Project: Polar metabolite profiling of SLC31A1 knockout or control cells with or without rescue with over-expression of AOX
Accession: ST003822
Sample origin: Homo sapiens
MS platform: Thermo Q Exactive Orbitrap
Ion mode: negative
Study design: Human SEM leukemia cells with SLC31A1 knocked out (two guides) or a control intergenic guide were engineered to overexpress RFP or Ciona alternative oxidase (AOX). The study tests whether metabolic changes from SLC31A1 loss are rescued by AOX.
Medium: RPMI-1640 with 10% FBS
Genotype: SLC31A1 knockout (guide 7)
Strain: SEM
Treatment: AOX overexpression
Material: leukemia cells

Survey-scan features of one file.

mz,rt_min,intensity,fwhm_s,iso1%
322.079,9.45,1.1e5,9,-
337.059,9.45,9.6e4,4,-
129.092,9.45,9.5e4,6,-
618.104,9.45,9.4e4,6,-
397.099,9.45,9.1e4,7,-
258.062,9.45,8.9e4,4,-
278.003,9.45,8.6e4,10,-
509.115,9.45,8.1e4,3,-
534.123,9.47,7.2e5,8,30
218.031,9.47,5.0e5,48,-
205.036,9.47,3.9e5,15,-
127.999,9.47,2.6e5,40,-
109.041,9.47,2.0e5,520,-
161.046,9.47,1.6e5,15,-
197.977,9.47,1.6e5,10,-
237.125,9.47,1.5e5,16,-
143.035,9.47,1.3e5,22,-
152.035,9.47,1.3e5,18,-
375.057,9.47,1.2e5,6,-
262.065,9.47,1.2e5,9,-
153.067,9.47,1.2e5,7,-
243.051,9.47,9.1e4,12,-
366.971,9.47,8.4e4,7,-
367.090,9.49,1.4e5,39,-
130.051,9.50,3.3e5,34,-
98.025,9.50,2.5e5,200,-
183.062,9.50,2.4e5,13,-
167.035,9.50,1.9e5,12,-
95.014,9.50,1.7e5,15,-
125.002,9.50,1.6e5,7,-
329.113,9.50,1.4e5,7,-
241.218,9.50,7.5e4,4,-
174.964,9.52,4.8e5,6,-
201.041,9.52,3.6e5,28,-
218.036,9.52,3.5e5,13,-
152.012,9.52,2.5e5,15,-
193.008,9.52,2.1e5,76,-
358.092,9.52,2.1e5,11,-
401.017,9.52,2.0e5,11,-
154.003,9.52,1.9e5,10,-
118.999,9.52,1.7e5,16,-
118.051,9.52,1.6e5,15,-
175.041,9.52,1.6e5,9,-
153.990,9.52,1.6e5,9,-
568.131,9.52,1.1e5,22,-
465.070,9.52,8.1e4,4,-
372.004,9.52,7.7e4,7,-
123.999,9.55,1.6e6,43,-
168.043,9.55,1.4e6,13,-
78.959,9.55,6.6e5,10,-
122.985,9.55,4.3e5,13,-
154.028,9.55,2.5e5,16,-
225.065,9.55,1.7e5,12,-
242.080,9.55,1.6e5,15,-
155.035,9.55,1.6e5,22,-
228.064,9.55,1.4e5,7,-
229.959,9.55,1.3e5,13,-
174.013,9.55,1.3e5,13,-
153.946,9.55,9.5e4,9,-
179.046,9.55,8.8e4,7,-
137.041,9.57,7.5e5,10,-
550.118,9.57,7.1e5,9,17
374.087,9.57,5.7e5,10,16
686.126,9.57,5.1e5,9,25
132.030,9.57,4.3e5,12,-
142.015,9.57,1.8e5,61,-
289.057,9.57,1.7e5,31,-
283.068,9.57,1.7e5,16,-
508.055,9.57,1.6e5,12,-
90.028,9.57,1.4e5,18,-
392.036,9.57,1.3e5,4,-
161.036,9.57,1.2e5,66,-
154.994,9.57,1.1e5,19,-
862.160,9.57,1.1e5,6,-
197.057,9.57,1.0e5,12,-
127.040,9.57,1.0e5,6,-
159.066,9.57,9.5e4,16,-
241.036,9.57,8.6e4,7,-
164.036,9.57,7.9e4,7,-
230.987,9.57,7.5e4,6,-
306.056,9.59,4.1e5,16,-
280.036,9.59,1.0e5,10,-
319.080,9.60,3.4e5,23,-
72.993,9.60,3.2e5,21,-
95.962,9.60,1.9e5,13,-
213.002,9.60,1.7e5,16,-
193.062,9.60,9.4e4,6,-
307.065,9.62,9.5e5,12,7
251.024,9.62,3.3e5,12,-
331.049,9.62,2.9e5,9,-
189.041,9.62,2.2e5,24,-
197.996,9.62,1.6e5,7,-
156.001,9.62,1.4e5,15,-
319.031,9.64,1.2e6,15,15
249.062,9.64,5.2e5,21,8
507.062,9.64,3.1e5,12,-
393.068,9.64,2.8e5,23,-
267.072,9.65,7.4e5,13,9
431.077,9.65,5.6e5,19,29
477.070,9.65,2.8e5,19,18
566.115,9.65,2.1e5,15,-
153.990,9.65,1.7e5,9,-
525.037,9.65,1.6e5,10,16
300.050,9.65,1.5e5,13,-
120.999,9.65,1.4e5,45,-
142.051,9.65,1.2e5,12,-
476.071,9.65,1.0e5,24,-
469.085,9.65,9.9e4,19,19
439.111,9.65,9.3e4,21,-
246.063,9.65,9.2e4,13,-
160.041,9.65,8.4e4,6,-
119.035,9.67,6.5e5,68,-
171.139,9.67,1.8e5,148,-
211.002,9.67,1.6e5,6,-
292.087,9.67,9.4e4,12,-
179.056,9.67,8.5e4,6,-
140.035,9.67,7.3e4,7,-
495.080,9.69,2.5e5,13,17
193.036,9.70,1.2e6,15,-
475.067,9.70,4.0e5,17,-
274.057,9.70,3.9e5,16,-
221.031,9.70,2.7e5,11,-
675.074,9.70,2.4e5,9,38
247.094,9.70,2.2e5,16,-
201.982,9.70,1.9e5,73,-
487.095,9.70,1.9e5,16,-
121.041,9.70,1.4e5,22,-
546.100,9.70,1.3e5,10,22
318.047,9.70,1.2e5,21,-
354.074,9.70,1.1e5,9,-
371.047,9.70,9.2e4,7,-
343.021,9.72,3.1e5,7,-
117.019,9.72,1.5e6,49,-
229.012,9.72,2.1e5,10,-
336.106,9.72,1.4e5,34,-
156.996,9.72,1.1e5,21,-
144.031,9.72,9.9e4,19,-
413.066,9.74,7.7e4,18,-
275.041,9.75,1.4e6,28,-
381.046,9.75,1.2e6,15,12
219.051,9.75,7.5e5,15,-
189.052,9.75,4.0e5,36,-
359.063,9.75,3.8e5,18,-
353.073,9.75,2.4e5,10,-
337.078,9.75,2.1e5,13,-
197.977,9.75,1.8e5,9,-
207.051,9.75,1.6e5,27,-
529.085,9.75,1.5e5,18,-
143.072,9.75,1.3e5,52,-
405.086,9.75,1.0e5,10,-
523.073,9.75,9.8e4,19,-
350.036,9.75,8.8e4,12,-
439.053,9.75,8.7e4,12,-
317.051,9.75,7.8e4,9,-
301.069,9.77,1.9e5,13,-
382.081,9.77,8.5e4,18,-
395.084,9.77,3.3e5,19,-
248.078,9.77,1.3e5,13,-
191.090,9.77,7.8e4,10,-
269.031,9.77,7.7e4,13,-
133.014,9.80,4.3e5,18,-
88.012,9.80,2.9e5,21,-
423.040,9.80,2.3e5,12,-
598.038,9.80,1.6e5,10,-
146.025,9.80,1.5e5,78,-
351.058,9.80,1.3e5,4,-
174.963,9.80,1.2e5,9,-
930.089,9.80,1.1e5,9,-
121.041,9.80,1.1e5,6,-
511.074,9.80,1.0e5,24,-
108.000,9.80,9.0e4,6,-
94.030,9.80,8.6e4,6,-
457.057,9.80,8.6e4,18,-
343.030,9.80,8.5e4,12,-
365.038,9.80,8.2e4,9,-
339.058,9.82,1.7e6,15,14
228.052,9.82,5.2e5,16,13
71.014,9.82,8.0e5,7,-
78.959,9.82,6.1e5,15,-
134.047,9.82,5.4e5,25,-
390.037,9.82,4.4e5,15,-
166.044,9.82,2.0e5,28,-
276.045,9.82,1.8e5,26,-
466.003,9.82,1.8e5,12,18
584.125,9.82,1.5e5,20,22
640.033,9.82,1.4e5,12,-
150.002,9.82,1.2e5,18,-
116.983,9.82,9.7e4,18,-
123.999,9.85,1.6e6,25,8
127.004,9.85,1.3e6,18,8
346.057,9.85,1.1e6,15,-
853.059,9.85,4.7e5,12,26
73.029,9.85,3.6e5,25,-
112.012,9.85,3.4e5,30,-
130.999,9.85,3.3e5,19,-
152.981,9.85,3.2e5,22,-
447.991,9.85,2.8e5,16,35
331.032,9.85,1.6e5,12,-
578.961,9.85,1.6e5,24,-
187.025,9.85,1.2e5,13,-
158.925,9.85,1.2e5,7,-
381.544,9.85,1.1e5,7,-
423.115,9.85,1.1e5,30,-
102.020,9.85,1.0e5,19,-
185.112,9.85,9.9e4,42,-
157.051,9.85,9.8e4,10,-
273.025,9.85,8.1e4,4,-
281.028,9.85,7.6e4,12,-
391.033,9.87,1.6e6,15,11
408.048,9.87,8.8e5,15,-
365.055,9.87,6.6e5,7,11
347.043,9.87,5.7e5,7,15
425.004,9.87,2.7e5,7,-
443.014,9.87,2.4e5,9,27
364.058,9.87,1.5e5,7,-
368.010,9.87,1.2e5,14,-
303.054,9.87,1.0e5,9,-
446.076,9.87,7.5e4,13,-
245.972,9.87,8.3e5,12,7
177.041,9.87,3.5e5,15,-
110.025,9.87,3.1e5,152,-
329.052,9.87,1.3e5,18,-
217.016,9.87,1.2e5,13,-
271.105,9.87,1.0e5,9,-
405.029,9.87,9.9e4,28,-
102.028,9.87,9.5e4,13,-
515.056,9.87,9.3e4,10,-
174.013,9.87,9.1e4,10,-
266.060,9.87,8.9e4,9,-
486.077,9.87,8.0e4,9,-
380.052,9.89,9.6e4,15,-
541.085,9.89,7.5e4,15,-
294.050,9.90,6.9e5,12,-
323.029,9.90,5.9e5,12,16
290.968,9.90,2.7e5,12,-
313.045,9.90,1.8e5,6,-
171.067,9.90,1.4e5,9,-
103.040,9.90,1.2e5,10,-
147.078,9.90,1.2e5,10,-
321.066,9.90,1.2e5,18,-
129.092,9.90,8.1e4,10,-
512.089,9.92,8.4e4,16,-
83.014,9.92,1.1e6,28,-
302.534,9.92,5.6e5,12,-
347.061,9.92,1.4e5,16,-
481.039,9.92,1.3e5,13,54
448.005,9.92,1.2e5,10,-
433.062,9.92,1.2e5,13,-
454.573,9.92,8.8e4,10,-
320.063,9.94,6.0e5,36,-
441.050,9.94,1.1e5,15,-
258.039,9.94,8.7e4,10,-
453.089,9.95,5.5e5,70,22
147.024,9.95,2.9e5,19,-
318.095,9.95,2.4e5,13,-
211.035,9.95,1.8e5,18,-
249.026,9.95,1.6e5,18,-
230.067,9.95,1.6e5,11,-
153.990,9.95,1.5e5,18,-
353.054,9.95,1.3e5,16,-
86.025,9.95,1.2e5,36,-
167.035,9.95,8.1e4,7,-
440.999,9.96,1.7e5,6,26
362.042,9.96,1.4e5,6,-
559.098,9.96,1.1e5,13,16
231.051,9.97,1.7e6,10,9
424.043,9.97,5.8e5,6,-
399.042,9.97,4.9e5,12,20
406.032,9.97,4.3e5,9,-
417.053,9.97,4.1e5,12,-
197.977,9.97,1.7e5,6,-
395.027,9.97,1.3e5,18,-
151.051,10.00,1.9e5,18,-
755.081,10.00,1.7e5,12,-
613.144,10.00,1.6e5,11,44
189.021,10.00,1.2e5,21,-
152.036,10.00,1.1e5,29,-
656.028,10.00,1.1e5,17,-
377.035,10.00,1.0e5,9,-
421.025,10.00,1.0e5,18,-
377.016,10.00,1.0e5,7,-
163.051,10.00,9.6e4,10,-
253.050,10.00,9.4e4,10,-
84.009,10.00,7.5e4,6,-
549.094,10.02,1.3e5,15,-
129.031,10.02,1.3e5,42,-
143.035,10.02,1.0e5,36,-
140.983,10.02,1.0e5,9,-
207.004,10.02,1.0e5,6,-
127.040,10.02,8.6e4,19,-
90.028,10.02,8.6e4,26,-
142.051,10.02,7.9e4,11,-
343.078,10.04,9.9e4,25,-
201.004,10.05,9.2e5,20,-
634.048,10.05,3.9e5,12,24
121.041,10.05,1.4e5,45,-
157.087,10.05,1.2e5,45,-
156.001,10.05,1.1e5,33,-
181.062,10.05,1.0e5,13,-
147.019,10.05,9.4e4,9,-
598.104,10.06,1.3e5,10,38
456.993,10.06,9.2e4,14,20
422.027,10.07,1.4e6,12,-
427.054,10.07,6.7e5,3,-
228.997,10.07,5.9e5,15,8
381.049,10.07,4.4e5,3,-
342.077,10.07,4.3e5,26,-
76.012,10.07,3.3e5,17,-
257.982,10.07,2.6e5,3,-
175.033,10.07,2.4e5,8,-
251.041,10.07,2.1e5,27,-
438.983,10.07,1.6e5,12,14
197.977,10.07,1.4e5,6,-
154.003,10.07,1.4e5,12,-
479.085,10.07,1.3e5,27,11
77.013,10.07,1.3e5,14,-
438.023,10.07,1.1e5,12,39
193.062,10.07,1.1e5,7,-
150.002,10.07,1.0e5,21,-
241.036,10.07,1.0e5,6,-
129.092,10.07,1.0e5,24,-
169.008,10.07,9.8e4,15,-
459.002,10.07,9.7e4,15,-
175.087,10.07,7.5e4,6,-
75.026,10.07,7.5e4,9,-
351.058,10.07,7.4e4,5,-
353.054,10.07,7.3e4,5,-
263.089,10.10,5.2e5,12,-
335.074,10.10,4.8e5,17,17
118.999,10.10,2.8e5,17,-
289.069,10.10,9.7e4,8,-
452.994,10.10,9.6e4,11,-
156.996,10.10,8.4e4,18,-
233.078,10.10,7.6e4,14,-
123.999,10.12,1.4e6,5,-
437.020,10.12,7.1e5,12,-
197.995,10.12,1.9e5,33,-
171.067,10.12,9.7e4,20,-
118.051,10.12,9.3e4,9,-
247.031,10.12,7.5e4,11,-
197.977,10.15,1.3e5,6,-
593.101,10.15,1.2e5,22,31
164.035,10.15,8.5e4,29,-
202.008,10.15,7.5e4,20,-
455.086,10.17,8.2e4,12,-
347.041,10.17,5.7e5,12,-
399.058,10.17,1.3e5,18,-
246.062,10.17,1.2e5,9,-
555.065,10.17,1.2e5,12,-
387.058,10.20,1.1e5,54,-
108.000,10.20,7.9e4,17,-
184.026,10.20,7.8e4,8,-
348.044,10.22,8.3e4,11,-
262.057,10.22,1.5e5,13,-
232.046,10.22,1.3e5,12,-
287.041,10.24,7.8e4,19,-
431.084,10.25,4.0e5,23,-
205.036,10.25,1.3e5,23,-
140.035,10.25,9.1e4,26,-
310.989,10.25,8.8e4,18,-
337.042,10.27,6.3e5,15,13
407.009,10.27,1.5e5,11,-
103.004,10.27,9.0e5,15,-
86.025,10.27,5.0e5,14,-
302.052,10.27,2.5e5,44,-
198.986,10.27,2.5e5,36,-
369.032,10.27,1.3e5,12,-
294.084,10.27,1.2e5,42,-
129.039,10.27,1.2e5,20,-
411.079,10.27,1.1e5,15,-
166.055,10.27,9.7e4,32,-
284.042,10.27,8.5e4,23,-
387.042,10.27,8.4e4,12,-
172.025,10.30,5.5e5,14,-
385.027,10.30,2.6e5,11,15
229.012,10.30,1.4e5,11,-
84.009,10.30,1.0e5,33,-
175.017,10.30,8.7e4,9,-
395.017,10.30,8.0e4,9,-
170.010,10.30,7.6e4,12,-
187.098,10.30,7.5e4,23,-
407.084,10.32,6.5e5,31,17
376.021,10.32,1.2e5,15,-
363.002,10.32,1.5e6,11,13
395.029,10.32,6.4e5,15,-
362.006,10.32,3.8e5,11,-
459.079,10.32,2.2e5,11,-
350.037,10.32,1.3e5,9,-
337.090,10.32,1.1e5,19,-
527.070,10.32,1.0e5,18,-
114.056,10.32,9.0e4,29,-
432.087,10.32,8.9e4,24,-
159.067,10.32,7.6e4,20,-
197.977,10.35,1.7e5,14,-
154.003,10.35,1.5e5,9,-
463.074,10.37,1.6e5,14,16
261.949,10.37,8.1e5,17,-
319.012,10.37,8.1e5,9,12
100.040,10.37,3.6e5,241,-
322.045,10.37,2.6e5,8,-
